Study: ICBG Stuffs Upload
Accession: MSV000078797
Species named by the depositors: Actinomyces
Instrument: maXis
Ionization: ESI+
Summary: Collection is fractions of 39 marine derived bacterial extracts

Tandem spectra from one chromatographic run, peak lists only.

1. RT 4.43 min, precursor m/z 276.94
134.94:46 194.91:45 198.92:61 200.92:29 201.93:29 214.92:28 216.94:42 234.95:100 238.44:33 252.97:41

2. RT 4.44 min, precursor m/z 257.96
75.84:30 179.93:34 184.92:34 198.93:41 213.72:34 216.93:60 218.94:33 234.95:100 236.94:30 252.96:35

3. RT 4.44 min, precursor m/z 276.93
70.99:25 118.94:26 180.92:43 193.91:27 198.93:100 216.94:41 217.94:27 220.94:34 234.95:44 252.96:30

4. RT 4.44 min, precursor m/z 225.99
53.66:43 104.96:90 120.95:51 138.97:85 148.95:100 156.98:79 166.96:81 174.99:94 176.84:45 182.94:44

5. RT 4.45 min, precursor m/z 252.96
183.91:30 190.93:31 198.93:54 199.93:31 202.92:33 208.93:49 216.94:75 234.95:100 235.93:30 252.96:46

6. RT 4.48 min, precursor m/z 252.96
102.59:36 112.65:35 139.01:43 178.95:32 198.93:89 216.94:50 217.93:36 228.02:34 234.95:100 237.95:32

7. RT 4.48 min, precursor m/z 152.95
58.36:39 113.97:33 116.93:51 134.94:100 152.95:26

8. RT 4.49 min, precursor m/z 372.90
99.54:70 263.88:50 272.48:58 273.85:57 274.35:53 281.34:47 318.87:52 321.86:48 354.88:100 372.91:49

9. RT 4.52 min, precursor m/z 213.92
97.96:48 101.44:53 113.43:56 124.97:46 142.98:100 143.98:46 177.91:57 191.95:56 198.92:48 201.44:57

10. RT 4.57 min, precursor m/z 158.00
68.41:43 89.95:45 97.95:48 107.46:41 117.95:44 133.98:100 134.94:48 134.97:46 142.98:45 145.49:40

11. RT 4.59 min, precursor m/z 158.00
97.96:71 107.96:37 122.95:64 124.97:71 130.16:44 133.98:100 134.94:51 134.98:41 142.98:88 152.48:36

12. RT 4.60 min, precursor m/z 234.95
65.14:46 133.98:45 151.92:49 155.92:43 160.91:49 193.99:45 197.86:56 198.92:78 216.94:81 234.95:100
